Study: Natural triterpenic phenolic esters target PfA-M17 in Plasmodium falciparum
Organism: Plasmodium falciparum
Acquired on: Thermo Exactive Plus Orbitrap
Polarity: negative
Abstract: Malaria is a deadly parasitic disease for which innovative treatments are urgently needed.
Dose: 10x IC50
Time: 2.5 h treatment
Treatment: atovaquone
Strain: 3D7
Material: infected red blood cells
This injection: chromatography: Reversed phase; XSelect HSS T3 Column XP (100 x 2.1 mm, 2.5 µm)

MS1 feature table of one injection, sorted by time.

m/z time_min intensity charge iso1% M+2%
413.264 19.57 8.6e5 - - -
305.207 19.57 8.5e5 - - -
361.225 19.57 5.5e5 - - -
280.227 19.57 5.3e5 - - -
465.295 19.57 4.6e5 - - -
368.206 19.57 4.3e5 - - -
416.300 19.57 4.3e5 - - -
318.170 19.57 4.0e5 - - -
339.300 19.58 3.6e6 1 22 -
375.277 19.58 3.6e6 1 22 33
340.248 19.58 1.9e6 1 21 -
427.352 19.58 1.6e6 1 31 -
347.232 19.58 1.1e6 - - -
252.196 19.58 9.9e5 - - -
258.206 19.58 6.3e5 - - -
256.227 19.58 5.6e5 - - -
293.222 19.58 4.4e5 - - -
466.363 19.58 4.4e5 - - -
677.544 19.58 3.9e5 - - -
341.196 19.59 1.6e6 1 22 -
335.209 19.59 1.5e6 - - -
334.178 19.59 8.6e5 - - -
542.477 19.59 6.7e5 - - -
629.451 19.59 6.4e5 - - -
497.358 19.59 5.7e5 - - -
452.336 19.59 5.6e5 - - -
294.217 19.59 5.5e5 - - -
281.186 19.59 4.6e5 - - -
319.214 19.59 4.5e5 - - -
337.207 19.59 4.3e5 - - -
308.180 19.59 3.7e5 - - -
286.237 19.59 3.7e5 - - -
437.264 19.59 3.7e5 - - -
400.232 19.59 1.4e6 1 20 -
373.221 19.59 1.4e6 - - -
306.183 19.59 1.3e6 - - -
507.342 19.59 7.9e5 - - -
431.311 19.59 7.4e5 - - -
662.472 19.59 6.2e5 - - -
271.202 19.59 5.4e5 - - -
407.266 19.59 5.4e5 - - -
619.430 19.59 4.2e5 - - -
316.167 19.60 2.8e6 1 15 34
521.357 19.60 2.5e6 1 28 -
589.420 19.60 2.4e6 1 33 -
563.404 19.60 1.9e6 1 29 -
384.238 19.60 1.8e6 1 23 -
389.243 19.60 1.5e6 1 29 -
403.258 19.60 1.4e6 1 42 -
336.217 19.60 1.2e6 - - -
362.281 19.60 1.2e6 - - -
594.446 19.60 1.2e6 1 44 -
355.225 19.60 8.4e5 - - -
331.223 19.60 8.4e5 - - -
575.404 19.60 8.0e5 - - -
364.211 19.60 8.0e5 - - -
537.389 19.60 7.3e5 - - -
436.305 19.60 6.5e5 - - -
438.284 19.60 6.1e5 - - -
387.249 19.60 6.0e5 - - -
464.300 19.60 5.8e5 - - -
523.373 19.60 5.6e5 - - -
566.424 19.60 5.5e5 - - -
453.332 19.60 5.3e5 - - -
549.389 19.60 4.8e5 - - -
579.436 19.60 4.5e5 - - -
412.232 19.60 4.1e5 - - -
291.206 19.60 4.0e5 - - -
495.378 19.60 4.0e5 - - -
509.394 19.60 3.9e5 - - -
334.285 19.60 3.8e5 - - -
467.310 19.60 3.7e5 - - -
454.315 19.60 3.7e5 - - -
617.451 19.60 3.7e5 - - -
577.420 19.61 2.5e6 1 34 -
593.415 19.61 2.2e6 1 41 -
372.237 19.61 1.2e6 - - -
285.125 19.61 1.2e6 - - -
357.190 19.61 1.0e6 - - -
343.225 19.61 1.0e6 - - -
645.445 19.61 4.5e5 - - -
649.441 19.61 4.2e5 - - -
358.258 19.62 3.9e6 1 20 -
386.253 19.62 2.0e6 1 20 -
509.357 19.62 1.9e6 1 34 -
581.415 19.62 1.8e6 1 32 -
551.404 19.62 1.2e6 1 35 -
424.305 19.62 1.2e6 - - -
276.196 19.62 7.0e5 - - -
567.472 19.62 5.7e5 - - -
440.300 19.62 4.3e5 - - -
495.342 19.62 4.3e5 - - -
414.284 19.62 4.0e5 - - -
317.243 19.62 3.8e5 - - -
338.232 19.63 2.2e6 1 20 -
304.167 19.63 8.0e5 - - -
668.483 19.63 4.6e5 - - -
428.263 19.63 4.6e5 - - -
338.252 19.63 4.3e5 - - -
356.279 19.63 4.1e5 - - -
597.519 19.64 2.2e6 1 43 -
432.329 19.64 1.6e6 - - -
666.613 19.64 1.1e6 1 42 -
350.280 19.64 9.2e5 - - -
497.394 19.64 8.9e5 - - -
373.225 19.64 7.6e5 - - -
412.316 19.64 5.4e5 - - -
357.246 19.64 4.5e5 - - -
635.534 19.64 4.3e5 - - -
407.247 19.64 4.2e5 - - -
446.346 19.64 4.1e5 - - -
422.301 19.64 4.0e5 - - -
499.373 19.65 2.9e6 1 32 -
595.503 19.65 2.9e6 1 43 -
626.545 19.65 2.7e6 1 38 -
515.404 19.65 1.9e6 1 27 -
570.482 19.65 1.5e6 1 42 -
611.534 19.65 1.2e6 1 53 -
276.159 19.65 1.1e6 - - -
664.560 19.65 9.8e5 - - -
459.342 19.65 9.8e5 - - -
600.457 19.65 9.7e5 - - -
696.586 19.65 9.6e5 - - -
568.430 19.65 9.5e5 - - -
584.462 19.65 8.1e5 - - -
431.333 19.65 7.9e5 - - -
566.451 19.65 7.2e5 - - -
529.383 19.65 6.2e5 - - -
408.308 19.65 5.2e5 - - -
553.456 19.65 4.7e5 - - -
510.226 19.65 4.2e5 - - -
638.545 19.65 3.8e5 - - -
637.533 19.65 3.8e5 - - -
501.389 19.66 2.3e6 1 29 -
530.415 19.66 2.2e6 1 30 -
540.399 19.66 1.2e6 1 26 -
290.175 19.66 1.1e6 - - -
386.326 19.66 9.6e5 - - -
553.420 19.66 9.3e5 - - -
477.352 19.66 8.0e5 - - -
680.592 19.66 7.5e5 - - -
579.471 19.66 6.9e5 - - -
662.581 19.66 6.9e5 - - -
489.389 19.66 6.8e5 - - -
624.529 19.66 6.2e5 - - -
585.519 19.66 6.1e5 - - -
573.482 19.66 5.6e5 - - -
485.430 19.66 5.1e5 - - -
678.576 19.66 4.4e5 - - -
640.524 19.66 4.1e5 - - -
572.498 19.66 4.0e5 - - -
385.233 19.66 3.9e5 - - -
336.199 19.67 2.3e6 - - -
315.264 19.67 2.1e6 1 19 -
291.196 19.67 2.0e6 - - -
389.300 19.67 6.8e5 - - -
649.550 19.67 6.2e5 - - -
528.399 19.67 5.7e5 - - -
642.540 19.67 5.3e5 - - -
473.346 19.67 5.2e5 - - -
540.436 19.67 5.0e5 - - -
544.383 19.67 4.5e5 - - -
527.404 19.67 4.5e5 - - -
384.201 19.67 4.4e5 - - -
537.461 19.67 4.0e5 - - -
636.566 19.67 4.0e5 - - -
483.340 19.67 3.9e5 - - -
627.529 19.68 3.2e6 1 38 -
640.561 19.68 1.5e6 1 41 -
335.203 19.68 1.3e6 - - -
250.152 19.68 9.2e5 - - -
555.472 19.68 8.2e5 - - -
516.399 19.68 6.4e5 - - -
664.488 19.68 4.8e5 - - -
576.508 19.68 4.7e5 - - -
676.487 19.68 4.3e5 - - -
598.477 19.68 4.1e5 - - -
305.222 19.68 4.1e5 - - -
333.217 19.68 4.1e5 - - -
499.409 19.68 4.0e5 - - -
428.319 19.68 3.8e5 - - -
480.379 19.68 3.8e5 - - -
545.378 19.68 3.8e5 - - -
531.399 19.69 3.3e6 1 29 -
357.311 19.69 1.8e6 1 21 -
421.269 19.69 1.5e6 1 25 -
544.431 19.69 1.4e6 1 36 -
403.271 19.69 1.0e6 - - -
481.363 19.69 7.7e5 - - -
577.492 19.69 7.5e5 - - -
329.207 19.69 7.0e5 - - -
480.342 19.69 7.0e5 - - -
527.368 19.69 6.0e5 - - -
554.414 19.69 5.2e5 - - -
510.389 19.69 5.0e5 - - -
546.410 19.69 4.8e5 - - -
610.549 19.69 4.7e5 - - -
483.378 19.69 4.6e5 - - -
651.325 19.69 4.6e5 - - -
692.555 19.69 4.0e5 - - -
